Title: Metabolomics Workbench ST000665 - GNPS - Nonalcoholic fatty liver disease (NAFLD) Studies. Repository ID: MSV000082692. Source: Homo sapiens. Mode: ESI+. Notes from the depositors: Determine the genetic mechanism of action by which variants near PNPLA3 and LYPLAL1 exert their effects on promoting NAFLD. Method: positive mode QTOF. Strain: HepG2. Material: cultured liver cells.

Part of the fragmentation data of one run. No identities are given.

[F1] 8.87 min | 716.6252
peak 195.0358 2
peak 417.3046 7
peak 429.3010 4
peak 431.3143 3
peak 438.4980 2
peak 443.3188 5
peak 445.3298 5
peak 457.3304 5
peak 522.5962 100
peak 563.5048 23
peak 575.5025 11
peak 577.5167 2
peak 601.5093 7

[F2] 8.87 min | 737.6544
peak 59.0622 10
peak 100.1148 3
peak 180.0007 4
peak 184.0697 3
peak 264.2675 17
peak 264.2814 4
peak 278.2834 8
peak 282.2776 4
peak 284.2932 7
peak 292.3038 4
peak 302.3094 3
peak 432.2960 3
peak 579.5376 4
peak 602.6291 6
peak 614.6170 6
peak 614.6360 7
peak 620.6331 64
peak 632.6335 99
peak 638.6415 100
peak 650.6428 34
peak 676.6460 4
peak 702.5924 5
peak 720.6090 3

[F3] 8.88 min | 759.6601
peak 59.0633 8
peak 124.9986 3
peak 184.0729 100
peak 185.0766 13
peak 195.0361 8
peak 237.0853 11
peak 371.0553 10
peak 565.0856 4
peak 617.6345 3
peak 618.6288 20
peak 674.5782 24
peak 742.6024 3
peak 757.1322 9

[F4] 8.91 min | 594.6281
peak 59.0625 13
peak 137.1359 1
peak 226.2487 2
peak 254.2871 6
peak 272.2908 1
peak 295.2962 1
peak 309.3243 1
peak 310.3205 3
peak 310.3346 1
peak 311.3119 4
peak 327.3408 1
peak 328.3502 1
peak 438.5064 1
peak 520.5654 1
peak 536.5764 12
peak 576.6085 10
peak 576.6476 2
peak 577.5507 1
peak 577.5856 1
peak 594.6281 100

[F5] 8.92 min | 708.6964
peak 59.0632 35
peak 264.2695 3
peak 265.2518 1
peak 381.3000 6
peak 385.3467 1
peak 409.3315 25
peak 423.3530 1
peak 437.3628 5
peak 521.4481 1
peak 547.4747 1
peak 575.5045 4
peak 603.5342 11
peak 631.5626 3
peak 632.6345 10
peak 650.6406 2
peak 673.6066 3
peak 690.6857 1
peak 691.6011 3
peak 706.4241 2
peak 708.6938 100

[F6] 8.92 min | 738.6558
peak 88.0768 11
peak 264.2682 20
peak 265.2746 11
peak 282.2789 2
peak 603.6259 4
peak 614.6202 4
peak 615.6270 7
peak 621.6371 4
peak 632.6364 11
peak 633.6362 100
peak 638.6229 3
peak 639.6382 6
peak 650.6464 6
peak 651.6462 28
peak 703.5946 2
peak 738.6606 85

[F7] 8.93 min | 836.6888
peak 184.0738 35
peak 519.4381 15
peak 521.4543 19
peak 536.4432 6
peak 537.4512 37
peak 545.4576 15
peak 547.4705 95
peak 549.4879 100
peak 563.4669 33
peak 564.4674 10
peak 565.4810 44
peak 573.4819 7
peak 575.5011 34
peak 576.5124 7
peak 577.5110 8
peak 591.4985 34
peak 619.5192 6
peak 653.5377 7
peak 672.6241 12
peak 716.5542 11
peak 759.5793 9
peak 776.5867 21
peak 776.6100 11
peak 777.5893 12
peak 801.6770 18
peak 801.7043 34
peak 819.6907 12
peak 819.7194 7

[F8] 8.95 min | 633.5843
peak 252.2689 11
peak 253.2724 7
peak 264.2689 100
peak 265.2723 77
peak 282.2792 17
peak 283.2826 14
peak 368.3900 3
peak 369.3917 4
peak 603.6265 10
peak 615.6259 40
peak 631.5994 5

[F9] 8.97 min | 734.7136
peak 59.0631 12
peak 184.0737 89
peak 185.0757 3
peak 437.3542 3
peak 463.3805 4
peak 465.3922 2
peak 491.4023 2
peak 493.4149 2
peak 547.4626 3
peak 601.5349 5
peak 617.6399 2
peak 634.6517 2
peak 635.6504 12
peak 658.6478 7
peak 699.6055 5
peak 699.6385 3
peak 716.6844 2
peak 717.6246 8
peak 732.1941 3
peak 732.3505 3
peak 734.7116 100

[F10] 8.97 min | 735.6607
peak 59.0632 21
peak 184.0735 16
peak 185.0780 3
peak 435.3639 1
peak 463.3872 1
peak 464.3832 1
peak 497.3546 1
peak 548.4681 1
peak 620.5506 1
peak 636.6572 1
peak 700.6087 2
peak 718.6232 2
peak 733.2062 1
peak 733.3376 1
peak 735.6555 100

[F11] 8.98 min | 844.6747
peak 116.9679 7
peak 184.0737 27
peak 185.0757 3
peak 195.0366 100
peak 632.6336 6
peak 703.6538 4

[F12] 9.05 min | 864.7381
peak 534.4857 4
peak 547.4713 55
peak 549.4861 10
peak 564.4677 7
peak 565.4772 10
peak 573.4861 4
peak 575.5031 100
peak 576.5096 5
peak 577.5112 7
peak 582.5070 3
peak 591.4963 2
peak 592.5016 2
peak 593.5079 4
peak 601.5136 3
peak 603.5350 7
peak 605.5379 3
peak 670.6678 2
peak 811.7155 2
peak 829.7228 43
peak 846.7601 2
peak 847.7372 22

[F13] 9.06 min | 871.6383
peak 116.9678 5
peak 184.0736 100
peak 185.0767 10
peak 195.0360 95
peak 730.6744 10
peak 813.6434 4
peak 868.9048 5

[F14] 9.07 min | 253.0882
peak 59.0636 43
peak 88.9375 3
peak 114.9524 3
peak 116.9691 76
peak 134.9791 6
peak 152.9896 3
peak 195.0373 100
peak 253.0914 9

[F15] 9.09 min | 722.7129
peak 59.0632 14
peak 121.1017 1
peak 135.1179 2
peak 149.1347 2
peak 177.1646 2
peak 203.1796 2
peak 217.1946 2
peak 229.1961 2
peak 245.1924 5
peak 313.2585 1
peak 339.2864 3
peak 340.2963 3
peak 341.2983 3
peak 405.3501 2
peak 421.3669 1
peak 422.3708 3
peak 423.3583 48
peak 424.3853 2
peak 425.3924 2
peak 451.3780 4
peak 575.5090 2
peak 603.5340 9
peak 635.6551 2
peak 646.6512 4
peak 687.6193 31
peak 704.6773 3
peak 705.6237 9
peak 722.7073 100

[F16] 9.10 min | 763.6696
peak 59.0632 6
peak 184.0740 8
peak 264.2696 3
peak 278.2854 15
peak 296.2951 3
peak 628.6412 9
peak 646.6512 100
peak 664.6584 28

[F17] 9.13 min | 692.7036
peak 59.0632 7
peak 184.0742 3
peak 279.2873 3
peak 292.3004 3
peak 293.3028 6
peak 294.3086 3
peak 306.3162 3
peak 307.3218 6
peak 308.3322 3
peak 311.3132 2
peak 339.2866 7
peak 341.2999 5
peak 393.3362 3
peak 409.3675 3
peak 410.3670 2
peak 452.5201 4
peak 551.5059 2
peak 577.5181 100
peak 593.5981 6
peak 634.6311 5
peak 656.6564 12
peak 657.5811 13
peak 674.6053 5
peak 674.6711 74
peak 675.4922 5
peak 675.6085 4
peak 686.6375 14
peak 692.6941 63

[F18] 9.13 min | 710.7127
peak 59.0627 10
peak 325.2781 2
peak 326.2814 3
peak 339.2886 9
peak 340.2930 16
peak 341.2963 8
peak 409.3700 10
peak 410.3705 17
peak 411.3745 15
peak 423.3697 5
peak 424.3925 4
peak 425.3889 3
peak 438.4089 2
peak 439.4022 3
peak 493.4249 3
peak 623.6474 2
peak 647.6567 9
peak 665.6581 3
peak 674.6171 3
peak 675.6178 100
peak 693.6276 11

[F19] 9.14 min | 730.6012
peak 119.0497 4
peak 184.0738 8
peak 239.2343 2
peak 354.4067 2
peak 367.3359 2
peak 369.3516 19
peak 383.3269 1
peak 385.3455 3
peak 429.2967 3
peak 429.3297 2
peak 431.3160 27
peak 452.5154 18
peak 457.3315 31
peak 459.3430 6
peak 577.5171 71
peak 589.5049 5
peak 615.5157 2
peak 695.5718 2
peak 730.5960 100

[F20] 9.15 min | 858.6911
peak 116.9688 2
peak 184.0735 11
peak 195.0363 41
peak 646.6493 2
peak 717.6638 2
peak 763.5123 1
peak 841.6973 1
peak 855.9456 1
peak 858.6953 100

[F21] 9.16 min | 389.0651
peak 116.9683 31
peak 134.9781 4
peak 152.9893 2
peak 195.0363 100
peak 371.0536 20
peak 389.0641 6

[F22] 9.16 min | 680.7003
peak 59.0630 22
peak 278.2867 4
peak 293.2988 5
peak 310.3191 3
peak 311.3144 4
peak 339.2899 6
peak 354.4083 27
peak 369.3405 3
peak 369.3589 9
peak 381.3358 4
peak 383.3342 14
peak 439.2216 4
peak 495.2528 8
peak 495.2744 10
peak 551.3224 31
peak 565.5185 13
peak 607.3695 4
peak 607.3934 29
peak 621.0343 4
peak 622.6515 7
peak 626.9808 4
peak 644.6511 3
peak 644.6747 5
peak 645.5720 12
peak 645.5972 5
peak 662.6701 85
peak 663.4549 100
peak 663.5672 4

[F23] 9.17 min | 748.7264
peak 59.0625 7
peak 177.1643 6
peak 184.0736 100
peak 245.1959 8
peak 339.2931 10
peak 340.2927 11
peak 366.3591 8
peak 367.3106 9
peak 392.3292 7
peak 396.3514 10
peak 397.3670 7
peak 423.3653 38
peak 424.3836 9
peak 449.3668 13
peak 449.3925 10
peak 451.3852 23
peak 477.3911 24
peak 561.4861 12
peak 573.4836 8
peak 575.4978 26
peak 601.5038 9
peak 607.5612 28
peak 648.6628 8
peak 649.6656 47
peak 661.6710 6
peak 713.6377 87
peak 731.6470 67
peak 748.7303 94

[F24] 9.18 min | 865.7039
peak 59.0628 4
peak 547.4712 26
peak 548.4751 49
peak 549.4874 13
peak 550.4900 21
peak 564.5076 4
peak 565.4850 3
peak 566.4791 5
peak 573.4792 10
peak 574.4894 19
peak 575.5018 44
peak 576.5051 98
peak 577.5173 9
peak 578.5174 17
peak 591.4937 3
peak 593.4933 4
peak 594.5051 4
peak 602.5245 9
peak 603.5294 5
peak 604.5380 11
peak 671.6246 4
peak 671.6625 3
peak 682.6525 8
peak 806.6359 24
peak 812.7060 6
peak 829.7516 4
peak 830.7319 100
peak 848.7421 25

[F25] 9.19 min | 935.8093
peak 88.0799 2
peak 195.0349 5
peak 253.0863 2
peak 494.4024 3
peak 575.5002 2
peak 576.5002 2
peak 577.5220 3
peak 578.5213 2
peak 588.4662 2
peak 603.5378 4
peak 604.5339 10
peak 617.5130 5
peak 618.5228 8
peak 636.5272 3
peak 686.6385 2
peak 741.5945 2
peak 741.6295 2
peak 840.4830 2
peak 853.7014 2
peak 875.6187 5
peak 882.7839 2
peak 900.7695 13
peak 917.7147 3
peak 917.7457 3
peak 918.7073 4
peak 918.7668 2
peak 918.8103 3
peak 935.8107 100

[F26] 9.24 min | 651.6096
peak 59.0628 4
peak 147.1183 4
peak 161.0953 7
peak 203.1123 8
peak 204.1108 6
peak 229.1927 5
peak 257.2342 4
peak 264.2691 18
peak 265.2732 16
peak 327.3187 7
peak 341.3292 5
peak 354.4083 7
peak 369.3447 8
peak 369.3531 4
peak 369.3657 5
peak 473.3974 6
peak 474.4161 5
peak 483.4237 4
peak 530.4548 15
peak 546.4445 6
peak 547.4611 8
peak 564.6095 37
peak 615.6347 21
peak 616.5436 13
peak 633.6415 73
peak 640.6278 10
peak 640.6539 5
peak 651.6106 100

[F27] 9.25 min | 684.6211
peak 161.1315 2
peak 243.2102 2
peak 339.2914 2
peak 354.4082 2
peak 360.3517 9
peak 367.3353 9
peak 383.3162 24
peak 385.3474 75
peak 411.3476 29
peak 473.3914 2
peak 529.4634 5
peak 545.4567 2
peak 551.5034 11
peak 579.5345 23
peak 638.5779 2
peak 640.6292 19
peak 649.6047 7
peak 667.5910 3
peak 667.6285 2
peak 684.6194 100

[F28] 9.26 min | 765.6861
peak 59.0629 10
peak 292.3061 1
peak 343.2630 1
peak 385.3513 1
peak 494.4909 1
peak 522.5253 1
peak 630.6424 1
peak 642.6493 2
peak 648.6619 2
peak 648.6880 1
peak 660.6711 4
peak 666.6739 8
peak 678.6726 2
peak 680.6196 28
peak 683.6211 3
peak 703.6102 3
peak 730.7109 2
peak 748.6923 1
peak 748.7147 5
peak 765.6850 100

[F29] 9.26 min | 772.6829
peak 184.0740 48
peak 264.2660 10
peak 297.2734 6
peak 339.2919 10
peak 354.4129 13
peak 363.2880 4
peak 367.3238 4
peak 389.3029 8
peak 391.3166 4
peak 421.3687 13
peak 423.3861 5
peak 432.2788 4
peak 449.4013 14
peak 469.6523 4
peak 473.3996 7
peak 502.5053 8
peak 520.5088 8
peak 522.5090 5
peak 540.5340 6
peak 578.6217 30
peak 631.5576 53
peak 712.5559 5
peak 712.5942 5
peak 737.6428 49
peak 754.5648 7
peak 754.7075 45
peak 755.6481 62
peak 772.6801 100

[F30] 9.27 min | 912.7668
peak 184.0735 2
peak 339.2897 1
peak 549.4845 3
peak 573.4892 1
peak 575.5015 6
peak 589.4829 6
peak 591.5003 9
peak 595.4771 1
peak 597.4924 1
peak 599.5007 4
peak 601.5217 5
peak 613.4802 8
peak 615.4925 2
peak 617.5106 2
peak 623.5049 4
peak 625.5153 4
peak 627.5340 4
peak 629.5498 2
peak 639.4999 2
peak 640.6287 2
peak 641.5095 3
peak 852.5873 2
peak 854.6943 1
peak 877.7276 22
peak 894.7459 2
peak 895.7353 12
peak 909.7838 1
peak 912.7571 100

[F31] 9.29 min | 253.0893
peak 59.0629 44
peak 88.9378 3
peak 114.9529 3
peak 116.9685 75
peak 134.9788 6
peak 152.9894 3
peak 195.0361 100
peak 253.0892 11

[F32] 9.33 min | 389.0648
peak 116.9685 30
peak 134.9787 4
peak 152.9890 2
peak 195.0368 100
peak 371.0555 18
peak 389.0659 6

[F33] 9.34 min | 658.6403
peak 360.3526 17
peak 369.3517 44
peak 464.5204 3
peak 550.6234 2
peak 640.6274 100
peak 641.5880 5
peak 658.6453 73

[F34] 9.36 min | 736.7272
peak 59.0631 13
peak 184.0740 5
peak 327.2938 5
peak 385.3467 11
peak 409.3308 13
peak 437.3615 74
peak 439.3770 6
peak 449.3971 8
peak 463.3755 11
peak 465.3928 29
peak 467.4076 5
peak 491.4120 7
peak 493.4240 16
peak 519.4410 5
peak 521.4562 9
peak 522.5237 4
peak 547.4725 7
peak 549.4891 18
peak 575.5016 11
peak 603.5335 34
peak 631.5638 12
peak 637.6709 15
peak 660.6655 4
peak 701.5692 8
peak 701.6481 10
peak 719.5975 8
peak 727.6154 5
peak 736.7195 100

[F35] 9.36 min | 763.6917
peak 59.0629 100
peak 184.0723 51
peak 185.0759 9
peak 438.3748 15
peak 463.3786 41
peak 464.3792 55
peak 465.3918 19
peak 466.3994 34
peak 481.4755 8
peak 489.3847 10
peak 491.4046 44
peak 492.4127 90
peak 493.4305 10
peak 494.4321 14
peak 508.5115 8
peak 509.5138 16
peak 520.4414 41
peak 546.4673 11
peak 547.4727 19
peak 548.4731 36
peak 574.4815 9
peak 575.4979 25
peak 576.5079 98
peak 602.5276 23
peak 664.6880 8
peak 681.6233 54
peak 745.7358 8
peak 746.6501 18

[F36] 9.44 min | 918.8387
peak 339.2898 3
peak 575.5016 6
peak 601.5192 76
peak 603.5342 36
peak 604.5343 7
peak 605.5423 6
peak 617.5203 3
peak 618.5157 7
peak 619.5212 9
peak 629.5481 7
peak 865.7615 8
peak 883.7737 100
peak 901.7825 9

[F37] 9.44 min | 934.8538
peak 59.0626 15
peak 263.2381 4
peak 339.2914 6
peak 475.3787 4
peak 493.3879 8
peak 601.5175 93
peak 603.5334 100
peak 617.5126 64
peak 757.6398 10
peak 865.7608 6
peak 881.7512 5
peak 883.7688 62
peak 899.7700 22
peak 900.8033 4
peak 917.7774 3
peak 931.7974 4

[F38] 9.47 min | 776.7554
peak 184.0727 49
peak 477.3934 68
peak 479.4116 47
peak 491.4084 28
peak 494.4947 45
peak 504.5030 8
peak 505.4251 100
peak 507.4359 25
peak 512.5026 10
peak 519.4396 26
peak 520.5077 16
peak 521.4557 25
peak 522.5255 84
peak 523.5290 10
peak 524.5319 13
peak 533.4542 48
peak 535.4738 12
peak 540.5344 18
peak 545.4557 18
peak 547.4702 16
peak 561.4842 18
peak 573.4882 21
peak 575.5008 54
peak 589.5093 8
peak 601.5206 16
peak 741.6539 18
peak 758.7343 83
peak 759.6614 22

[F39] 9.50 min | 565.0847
peak 116.9679 3
peak 195.0359 28
peak 268.9507 4
peak 310.9980 6
peak 329.0065 12
peak 353.0442 4
peak 371.0543 100
peak 565.0865 8

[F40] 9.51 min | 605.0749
peak 217.0175 100
peak 411.0452 85
peak 605.0754 11

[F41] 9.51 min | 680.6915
peak 266.2827 1
peak 284.2975 2
peak 294.3177 1
peak 295.2257 2
peak 312.3256 5
peak 337.2774 2
peak 354.4065 3
peak 368.3858 4
peak 369.3529 16
peak 396.4183 3
peak 495.2661 7
peak 551.3286 5
peak 607.3937 10
peak 644.6612 4
peak 645.5800 2
peak 645.6136 7
peak 662.6797 66
peak 663.4530 27
peak 663.5720 4
peak 663.6431 2
peak 680.6870 100

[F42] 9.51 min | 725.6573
peak 59.0627 5
peak 100.1131 2
peak 313.2592 2
peak 313.2875 2
peak 314.2835 1
peak 327.2897 5
peak 327.3118 2
peak 341.3046 2
peak 342.3147 3
peak 356.3319 2
peak 423.3808 2
peak 425.3623 2
peak 426.3846 2
peak 437.3995 3
peak 438.4059 7
peak 451.3764 1
peak 452.4102 4
peak 542.4800 3
peak 605.5547 2
peak 606.5543 4
peak 627.5203 5
peak 666.4860 7
peak 689.5974 2
peak 689.7104 2
peak 690.6476 34
peak 707.7078 3
peak 708.6462 3
peak 725.6594 100

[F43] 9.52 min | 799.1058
peak 217.0182 58
peak 393.0362 4
peak 411.0466 100
peak 587.0649 4
peak 605.0735 29
peak 799.0994 14

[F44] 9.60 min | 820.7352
peak 100.1128 3
peak 520.5095 3
peak 521.5131 7
peak 522.5262 4
peak 523.5242 9
peak 539.5206 3
peak 541.5391 4
peak 547.4667 3
peak 785.7571 11
peak 802.7626 2
peak 803.7656 100
peak 820.7283 37

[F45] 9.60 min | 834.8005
peak 59.0621 5
peak 88.0764 4
peak 184.0737 2
peak 309.2777 2
peak 339.2899 2
peak 521.4528 10
peak 534.4862 53
peak 535.4904 100
peak 547.4717 6
peak 549.4854 57
peak 551.5081 2
peak 562.5209 4
peak 563.4688 2
peak 563.5201 5
peak 575.5027 27
peak 577.5177 11
peak 603.5365 11
peak 775.5291 3
peak 817.7419 99

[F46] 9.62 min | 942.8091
peak 195.0353 15
peak 196.0374 1
peak 237.0830 1
peak 287.2358 2
peak 339.2884 3
peak 575.5084 2
peak 577.5105 2
peak 591.4963 5
peak 601.5193 4
peak 603.5327 14
peak 604.5397 2
peak 605.5345 6
peak 615.4929 2
peak 617.5130 6
peak 619.5237 6
peak 625.5135 5
peak 627.5322 5
peak 629.5482 6
peak 631.5624 3
peak 643.5246 15
peak 645.5402 3
peak 653.5399 2
peak 655.5649 4
peak 748.5793 2
peak 889.7721 1
peak 907.7675 39
peak 925.7780 10
peak 942.8016 100

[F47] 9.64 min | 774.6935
peak 125.0000 4
peak 184.0731 100
peak 205.1971 3
peak 215.1909 2
peak 271.2401 6
peak 289.2502 10
peak 363.2887 16
peak 377.3703 3
peak 391.3336 4
peak 423.3810 2
peak 425.3974 12
peak 451.4140 81
peak 580.5914 2
peak 633.5676 8
peak 715.6121 3
peak 739.6621 43
peak 757.6720 30
peak 769.6268 8

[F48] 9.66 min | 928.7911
peak 116.9687 1
peak 195.0363 22
peak 196.0396 3
peak 577.4949 3
peak 579.4951 1
peak 589.5227 1
peak 591.4980 3
peak 591.5303 2
peak 601.5118 1
peak 603.5348 6
peak 605.5127 9
peak 611.4915 1
peak 615.5327 2
peak 617.5281 1
peak 617.5496 1
peak 619.5346 2
peak 627.5341 3
peak 629.5112 11
peak 631.5558 1
peak 641.5382 3
peak 643.5282 2
peak 655.5264 2
peak 655.5666 2
peak 734.5658 6
peak 868.6073 2
peak 893.7489 8
peak 911.7733 13
peak 928.7925 100

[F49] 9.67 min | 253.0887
peak 59.0632 42
peak 88.9373 3
peak 114.9525 3
peak 116.9687 77
peak 134.9787 6
peak 152.9888 3
peak 195.0365 100
peak 253.0907 11

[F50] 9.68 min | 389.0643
peak 116.9691 31
peak 134.9793 5
peak 152.9893 2
peak 195.0370 100
peak 371.0562 19
peak 389.0649 6

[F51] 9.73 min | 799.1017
peak 217.0179 61
peak 393.0354 4
peak 411.0459 100
peak 587.0614 4
peak 605.0723 34
peak 799.1014 14
